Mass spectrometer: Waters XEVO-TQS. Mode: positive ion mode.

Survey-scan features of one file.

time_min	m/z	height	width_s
3.62	199.255	2.2e6	33
3.62	149.115	2.0e6	29
3.65	100.701	3.4e6	51
3.65	100.765	3.4e6	86
3.65	100.893	3.3e6	114
3.65	222.500	3.0e6	84
3.65	216.929	2.5e6	14
3.65	125.676	2.4e6	12
3.65	293.384	2.4e6	10
3.65	222.756	2.1e6	45
3.65	178.764	2.1e6	29
3.69	131.120	2.8e7	12
3.69	131.184	2.4e7	12
3.69	131.248	2.2e7	12
3.69	131.056	2.2e7	12
3.69	130.928	2.1e7	12
3.69	131.312	2.1e7	12
3.69	130.992	2.0e7	12
3.69	130.864	1.9e7	6
3.69	131.376	1.8e7	12
3.69	111.011	1.4e7	16
3.69	110.691	1.2e7	16
3.69	111.075	1.1e7	16
3.69	131.440	9.3e6	8
3.69	112.164	4.6e6	33
3.69	222.116	4.4e6	181
3.69	101.021	4.1e6	57
3.69	129.199	4.0e6	177
3.69	126.125	3.9e6	27
3.69	126.381	3.6e6	51
3.69	101.341	3.5e6	75
3.69	127.790	3.3e6	27
3.69	220.835	3.0e6	71
3.69	220.707	2.9e6	94
3.69	177.035	2.8e6	18
3.69	217.249	2.7e6	57
3.69	176.907	2.6e6	73
3.69	98.011	2.5e6	10
3.69	176.651	2.2e6	16
3.69	168.838	2.0e6	16
3.69	98.203	2.0e6	12
3.69	178.892	1.8e6	20
3.69	295.817	1.7e6	20
3.72	222.052	5.2e6	39
3.72	195.093	3.9e6	39
3.72	118.312	3.6e6	73
3.72	223.076	3.2e6	92
3.72	152.957	3.2e6	43
3.72	222.564	3.1e6	20
3.72	179.020	3.0e6	86
3.72	223.204	2.8e6	22
3.72	220.643	2.8e6	61
3.72	160.513	2.6e6	20
3.72	151.100	2.4e6	22
3.72	88.341	2.3e6	43
3.72	293.192	2.1e6	20
3.76	110.883	1.6e7	14
3.76	110.947	1.5e7	16
3.76	110.819	1.5e7	14
3.76	111.139	1.2e7	14
3.76	110.755	9.8e6	22
3.76	126.189	5.3e6	47
3.76	125.612	3.7e6	45
3.76	129.903	3.6e6	27
3.76	176.971	3.3e6	75
3.76	117.736	3.1e6	106
3.76	98.075	3.0e6	51
3.76	138.933	3.0e6	55
3.76	233.898	2.7e6	24
3.76	153.213	2.5e6	12
3.76	222.820	2.5e6	10
3.76	194.709	2.5e6	31
3.76	296.201	2.5e6	31
3.76	222.692	2.4e6	24
3.76	179.148	2.4e6	43
3.76	117.607	2.2e6	20
3.76	97.691	2.1e6	14
3.79	121.834	3.0e6	22
3.79	134.194	3.0e6	63
3.79	112.740	2.7e6	12
3.79	112.612	2.5e6	24
3.79	134.130	2.5e6	14
3.79	133.617	2.0e6	8
3.79	139.829	1.9e6	18
3.82	87.252	1.1e7	14
3.82	86.996	9.5e6	18
3.82	87.188	7.9e6	37
3.82	86.932	7.2e6	41
3.82	87.124	6.9e6	37
3.82	86.740	6.8e6	35
3.82	86.868	6.7e6	35
3.82	86.676	6.4e6	31
3.82	87.316	6.4e6	8
3.82	87.060	6.3e6	22
3.82	82.897	2.2e6	18
3.86	113.253	3.9e6	14
3.86	150.331	3.5e6	77
3.86	99.484	3.1e6	27
3.86	117.671	3.0e6	37
3.86	130.223	2.8e6	20
3.86	138.869	2.7e6	22
3.86	97.947	2.6e6	33
3.86	130.159	2.3e6	33
3.89	131.056	2.0e7	8
3.89	130.800	2.0e7	8
3.89	130.736	1.8e7	6
3.89	130.992	1.6e7	8
3.89	130.608	1.5e7	18
3.89	130.543	1.3e7	24
3.89	113.125	5.5e6	14
3.89	122.026	2.7e6	16
3.89	87.572	2.4e6	29
3.89	109.026	2.0e6	18
3.93	127.982	7.6e6	24
3.93	221.668	3.2e6	133
3.93	96.922	2.0e6	20
3.93	150.844	1.9e6	16
3.96	195.221	2.9e6	41
3.96	179.212	2.6e6	18
3.99	112.100	6.6e6	45
3.99	124.075	4.4e6	33
3.99	280.450	3.2e6	65
3.99	280.514	2.5e6	16
3.99	148.602	2.1e6	18
3.99	239.341	1.9e6	12
4.03	111.139	1.3e7	6
4.03	111.203	1.3e7	6
4.03	111.331	1.3e7	39
4.03	111.267	1.2e7	6
4.03	111.780	9.1e6	8
4.03	128.366	6.1e6	12
4.03	85.267	5.0e6	16
4.03	152.957	4.2e6	24
4.03	85.010	4.1e6	16
4.03	85.203	3.7e6	37
4.03	84.690	3.0e6	10
4.03	128.494	2.7e6	22
4.03	148.794	2.5e6	49
4.06	131.440	6.4e6	33
4.06	126.253	5.4e6	55
4.06	235.051	3.1e6	10
4.06	234.154	2.8e6	12
4.06	55.935	2.3e6	24
4.06	216.673	2.2e6	16
4.06	233.770	2.0e6	14
4.10	178.828	3.3e6	16
4.10	178.892	2.7e6	20
4.10	238.893	2.7e6	35
4.10	233.642	2.2e6	18
4.10	129.327	1.9e6	27
4.13	130.864	2.4e7	10
4.13	131.056	2.4e7	10
4.13	130.992	2.3e7	10
4.13	130.928	2.2e7	10
4.13	131.120	1.7e7	14
4.13	130.672	1.5e7	16
4.13	131.376	9.1e6	27
4.13	128.750	4.7e6	59
4.13	131.504	3.8e6	29
4.13	130.479	3.5e6	18
4.13	183.118	3.0e6	18
4.13	152.573	2.8e6	16
4.13	134.066	1.7e6	14
4.16	182.286	1.0e7	14
4.16	182.350	9.4e6	16
4.16	181.902	9.1e6	18
4.16	181.774	6.7e6	20
4.16	181.838	6.4e6	24
4.16	181.710	6.3e6	16
4.16	134.130	3.3e6	51
4.16	181.582	2.5e6	22
4.16	161.282	2.4e6	18
4.16	182.670	2.3e6	16
4.16	69.320	2.2e6	22
4.20	181.966	1.3e7	14
4.20	182.158	1.1e7	12
4.20	182.094	9.8e6	12
4.20	182.222	9.6e6	14
4.20	182.030	8.3e6	22
4.20	182.414	7.7e6	16
4.20	182.478	7.3e6	12
4.20	182.542	6.1e6	12
4.20	87.636	3.3e6	133
4.20	223.204	3.0e6	16
4.20	222.820	2.3e6	29
4.20	239.021	2.1e6	39
4.20	239.213	2.0e6	20
4.20	199.127	1.7e6	24
4.23	111.011	1.0e7	22
4.23	111.139	8.0e6	10
4.23	125.740	7.9e6	10
4.23	125.933	7.4e6	18
4.23	126.061	6.5e6	14
4.23	111.203	6.3e6	12
4.23	125.676	5.9e6	10
4.23	125.997	5.6e6	51
4.23	126.125	5.0e6	37
4.23	181.646	4.9e6	22
4.23	113.253	4.6e6	20
4.23	125.548	3.6e6	12
4.23	100.829	3.4e6	157
4.23	221.283	3.4e6	84
4.23	113.701	3.2e6	110
4.23	118.248	2.9e6	122
4.23	194.453	2.9e6	24
4.23	227.495	2.9e6	59
4.23	226.598	2.7e6	33
4.23	126.445	2.7e6	10
4.23	145.465	2.6e6	31
4.23	222.756	2.4e6	27
4.23	133.617	2.1e6	18
4.23	234.090	2.0e6	18
4.23	183.054	2.0e6	10
4.23	221.540	1.8e6	18
4.27	85.075	5.2e6	14
4.27	84.882	5.0e6	8
4.27	84.754	3.6e6	49
4.27	125.612	3.2e6	27
4.27	160.642	3.2e6	114
4.27	150.716	3.1e6	24
4.27	126.829	2.8e6	14
4.27	114.341	2.7e6	84
4.27	151.356	2.2e6	14
4.30	177.355	3.0e6	39
4.30	129.263	3.0e6	100
4.30	183.311	2.6e6	16
4.30	151.228	2.6e6	24
4.30	145.913	2.5e6	22
4.33	131.248	1.4e7	33
4.33	131.184	1.3e7	18
4.33	131.120	1.1e7	10
4.33	84.946	5.7e6	14
4.33	126.317	5.1e6	51
4.33	146.105	3.8e6	18
4.33	84.626	3.5e6	39
4.33	171.400	3.4e6	57
4.33	112.228	3.3e6	16
4.33	178.572	3.0e6	53
4.33	179.212	2.7e6	14
4.33	179.853	2.4e6	33
4.37	130.800	1.9e7	12
4.37	130.736	1.4e7	12
4.37	112.292	5.3e6	12
4.37	101.149	4.3e6	41
4.37	112.164	4.3e6	16
4.37	134.258	2.3e6	18
4.40	99.484	3.6e6	18
4.40	134.066	3.4e6	43
4.40	148.987	3.3e6	33
4.40	96.858	2.4e6	12
4.40	161.346	2.4e6	69
4.44	195.349	3.2e6	18
4.44	327.960	2.1e6	24
4.47	138.933	3.3e6	29
4.47	110.563	3.0e6	27
4.47	453.196	2.3e6	29
4.47	194.709	2.3e6	14
4.47	195.413	1.8e6	16
4.50	223.717	3.4e6	18
4.50	122.090	3.4e6	29
4.50	194.581	3.1e6	22
4.50	122.154	2.6e6	24
4.50	223.012	2.5e6	55
4.50	221.347	1.7e6	16
4.54	149.627	3.3e6	112
4.54	88.277	3.2e6	98
4.54	145.977	2.8e6	47
4.54	146.169	2.4e6	27
4.54	370.859	2.2e6	18
4.57	221.091	3.9e6	122
4.57	217.377	3.0e6	31
4.57	194.901	3.0e6	45
4.57	453.324	2.9e6	22
4.57	283.139	2.4e6	22
4.57	295.817	2.4e6	39
4.57	129.775	2.2e6	16
4.61	194.965	3.7e6	20
4.61	195.221	3.5e6	63
4.61	148.666	3.0e6	18
4.61	224.357	3.0e6	35
4.61	199.319	2.8e6	18
4.61	128.494	2.6e6	24
4.61	221.219	2.6e6	33
4.61	134.322	2.5e6	16
4.61	198.999	2.1e6	35
4.64	221.796	4.8e6	77
4.64	88.341	2.3e6	16
4.67	111.267	8.1e6	10
4.67	160.642	7.2e6	14
4.67	164.932	6.4e6	18
4.67	111.331	6.2e6	10
4.67	160.834	5.9e6	31
4.67	161.218	4.9e6	41
4.67	133.938	4.6e6	37
4.67	161.282	3.9e6	53
4.67	165.957	3.2e6	20
4.67	453.516	3.1e6	18
4.67	296.009	2.3e6	12
4.67	69.320	2.3e6	18
4.71	113.317	5.4e6	12
4.71	221.027	3.9e6	120
4.71	114.149	3.8e6	53
4.71	235.371	3.8e6	35
4.71	220.835	3.7e6	41
4.71	112.740	3.3e6	35
4.71	223.268	3.1e6	22
4.71	220.643	3.1e6	24
4.71	223.909	3.0e6	22
4.71	165.893	2.6e6	14
4.74	128.686	4.9e6	75
4.74	112.997	4.2e6	14
4.74	177.547	4.0e6	41
4.74	195.029	3.7e6	57
4.74	239.149	3.4e6	80
4.74	180.237	3.1e6	14
4.74	221.604	3.1e6	31
4.74	68.487	2.8e6	29
4.74	178.636	2.3e6	47
4.74	237.036	2.0e6	16
4.78	110.947	8.4e6	6
4.78	145.529	3.6e6	14
4.78	293.320	3.3e6	27
4.78	292.872	3.1e6	71
4.78	134.002	3.1e6	71
4.78	292.808	2.9e6	31
4.81	194.645	3.4e6	10
4.81	178.956	3.3e6	35
4.81	238.124	2.8e6	14
4.81	223.204	2.7e6	37
4.81	237.740	2.4e6	29
4.81	239.341	2.3e6	16
4.84	68.551	4.0e6	94
4.84	134.194	3.4e6	22
4.84	199.255	3.1e6	10
4.84	283.395	2.5e6	10
4.84	220.707	2.2e6	22
4.88	195.157	3.7e6	84
4.88	180.301	3.4e6	43
4.88	292.744	3.3e6	59
4.88	171.464	2.8e6	12
4.88	149.115	2.4e6	27
4.91	221.988	5.1e6	155
4.91	292.936	3.7e6	47
4.91	236.716	3.5e6	43
4.91	238.829	3.2e6	45
4.91	88.277	3.0e6	10
4.91	149.051	2.8e6	14
4.91	236.651	2.4e6	10
4.91	238.765	2.3e6	18
4.95	133.809	3.3e6	69
4.95	236.780	3.2e6	22
4.95	128.622	3.2e6	157
4.95	182.478	3.0e6	22
4.95	160.577	2.3e6	14
4.98	220.899	3.5e6	22
4.98	114.341	3.0e6	24
5.01	216.737	4.5e6	96
5.01	129.135	4.1e6	94
5.01	180.109	3.5e6	29
5.01	179.789	2.7e6	27
5.01	216.673	2.6e6	20
5.01	180.365	2.3e6	12
5.05	177.803	1.0e7	112
5.05	464.337	9.6e6	12
5.05	464.209	8.3e6	16
5.05	463.952	8.1e6	16
5.05	464.401	8.0e6	12
5.05	177.739	7.9e6	114
5.05	464.529	6.8e6	18
5.05	87.700	4.3e6	75
5.05	117.800	3.6e6	37
5.05	179.853	2.9e6	14
5.08	464.080	7.6e6	12
5.08	464.016	6.5e6	14
5.08	464.593	6.2e6	10
5.08	465.361	3.8e6	14
5.08	194.453	3.6e6	33
5.08	464.785	3.5e6	12
5.08	237.996	2.9e6	43
5.11	236.972	4.2e6	29
5.11	237.164	4.2e6	14
5.11	195.285	4.1e6	67
5.11	74.379	3.8e6	100
5.11	145.785	3.6e6	80
5.11	237.484	3.4e6	18
5.11	221.155	3.4e6	69
5.11	146.233	3.2e6	31
5.15	235.883	1.4e7	55
5.15	236.011	1.4e7	41
5.15	508.129	1.4e7	12
5.15	508.193	1.3e7	8
5.15	507.937	1.3e7	6
5.15	508.065	1.2e7	8
5.15	508.449	1.2e7	14
5.15	508.513	1.2e7	12
5.15	508.385	1.2e7	14
5.15	236.203	1.2e7	49
5.15	235.755	1.2e7	88
5.15	508.257	1.1e7	14
5.15	236.267	1.1e7	39
